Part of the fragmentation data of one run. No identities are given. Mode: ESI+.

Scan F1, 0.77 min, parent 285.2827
139.113,48
182.026,44
204.999,45
215.996,43
224.043,46
225.227,61
247.142,49
265.255,53
266.251,41
285.279,100

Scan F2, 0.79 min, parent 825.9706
188.073,11
189.235,9
297.091,8
435.904,8
632.987,12
655.887,12
703.442,9
724.285,9
732.999,9
825.965,100

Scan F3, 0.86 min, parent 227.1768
103.864,34
138.047,38
145.928,40
165.091,43
169.055,36
174.959,41
182.077,38
183.109,72
211.112,70
227.175,100

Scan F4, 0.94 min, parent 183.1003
97.972,100
117.043,41
117.979,37
130.950,35
141.955,46
142.965,34
143.935,33
157.097,34
181.074,68
183.103,94

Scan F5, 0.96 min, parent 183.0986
97.890,21
97.971,19
124.074,18
138.047,20
140.983,17
141.960,30
151.013,21
153.055,17
165.097,16
183.100,100

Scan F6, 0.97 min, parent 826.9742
185.043,44
227.065,46
311.048,61
625.235,49
651.009,45
735.836,67
766.814,48
823.040,46
824.445,51
826.976,100

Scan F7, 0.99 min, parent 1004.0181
357.918,18
363.219,16
441.009,17
593.767,15
602.055,21
647.925,16
799.099,16
871.903,16
922.015,17
943.992,100

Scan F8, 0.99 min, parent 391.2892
113.134,43
149.023,100
151.116,50
165.017,38
167.031,46
221.048,47
250.091,42
250.860,41
279.152,55
331.108,51

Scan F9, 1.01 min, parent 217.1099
92.968,85
110.983,89
143.105,81
157.085,94
160.904,85
161.126,100
170.975,72
175.025,64
187.932,87
201.182,96

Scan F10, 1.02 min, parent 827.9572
211.012,40
337.895,71
422.983,39
430.924,40
469.922,40
700.937,54
709.181,51
754.185,42
825.974,100
827.961,57

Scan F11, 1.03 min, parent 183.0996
99.976,9
123.043,9
141.960,31
146.031,15
146.935,9
147.049,9
150.977,10
161.151,11
181.076,10
183.100,100

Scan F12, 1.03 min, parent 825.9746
155.061,20
246.923,20
247.883,18
263.902,18
317.948,21
357.896,31
467.913,18
696.923,19
732.606,18
825.967,100

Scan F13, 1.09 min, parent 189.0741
89.999,46
103.951,31
113.853,34
115.052,32
118.066,77
142.065,45
143.076,100
144.079,71
146.061,34
189.077,37

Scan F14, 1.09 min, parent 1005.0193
325.121,22
329.008,16
344.998,14
671.097,14
705.978,14
798.081,14
852.009,15
943.993,100
944.992,45
946.007,14

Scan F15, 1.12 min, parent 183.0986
75.894,11
113.961,10
139.075,10
141.099,12
141.961,26
152.040,14
155.068,11
156.138,15
167.179,13
183.100,100

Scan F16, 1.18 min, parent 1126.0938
118.064,35
144.083,55
146.060,42
188.070,93
189.078,74
205.098,99
207.093,38
922.019,100
923.008,31
931.878,43

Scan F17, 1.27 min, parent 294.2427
96.050,43
157.020,33
160.134,100
164.922,36
181.090,48
183.101,81
235.081,59
237.035,58
271.101,63
277.158,54

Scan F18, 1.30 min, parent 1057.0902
252.081,51
574.934,50
598.077,37
621.999,40
922.044,44
943.985,100
945.053,55
945.677,36
958.863,59
1039.950,38

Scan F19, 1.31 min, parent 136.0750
95.015,45
98.954,40
113.963,34
119.050,29
120.042,14
125.042,40
136.073,100

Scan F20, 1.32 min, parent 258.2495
121.102,90
132.100,69
171.103,81
197.188,75
207.119,83
212.980,83
215.053,94
221.231,85
241.156,100
249.805,96

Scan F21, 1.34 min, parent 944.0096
227.056,98
470.767,63
583.031,100
663.872,67
699.425,92
789.871,92
792.424,75
840.038,75
898.518,90
940.701,83

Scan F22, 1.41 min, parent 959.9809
351.020,32
364.890,32
400.986,41
460.913,40
582.609,40
713.916,35
825.957,53
865.586,49
957.987,59
959.973,100

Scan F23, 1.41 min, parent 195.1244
82.897,26
129.019,21
136.071,66
151.949,21
152.989,49
156.972,22
174.990,26
177.013,23
193.165,28
195.122,100

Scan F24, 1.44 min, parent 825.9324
271.737,65
469.929,65
670.066,100
729.103,96
733.333,67
755.798,94
783.035,75
798.312,75
806.503,98
823.018,87

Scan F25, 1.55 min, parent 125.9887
107.021,98
110.974,69
124.041,100
124.065,85

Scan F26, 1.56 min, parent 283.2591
155.175,66
194.004,100
223.094,75
237.093,75
239.093,77
242.973,62
255.066,70
263.162,64
266.254,73
281.114,77

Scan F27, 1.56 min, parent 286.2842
128.992,70
146.126,75
149.056,75
214.143,65
226.115,64
227.011,100
227.131,65
239.077,79
269.175,67
272.095,62

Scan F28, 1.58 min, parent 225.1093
124.985,48
141.965,57
145.960,45
145.996,46
184.986,55
186.959,57
213.081,45
223.076,45
223.124,46
225.110,100

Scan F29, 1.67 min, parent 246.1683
137.136,54
140.067,80
143.010,70
182.087,100
182.985,89
198.994,63
201.148,73
203.146,88
219.173,61
230.971,57

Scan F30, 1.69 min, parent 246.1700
96.892,35
137.097,48
139.919,47
169.086,40
170.014,41
186.918,41
204.922,48
211.096,36
230.225,60
246.169,100

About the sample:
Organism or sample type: Homo sapiens
Acquired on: maXis
Clinical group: healthy
Extract: ethanol-water (1:1)
Material: skin swab
Method: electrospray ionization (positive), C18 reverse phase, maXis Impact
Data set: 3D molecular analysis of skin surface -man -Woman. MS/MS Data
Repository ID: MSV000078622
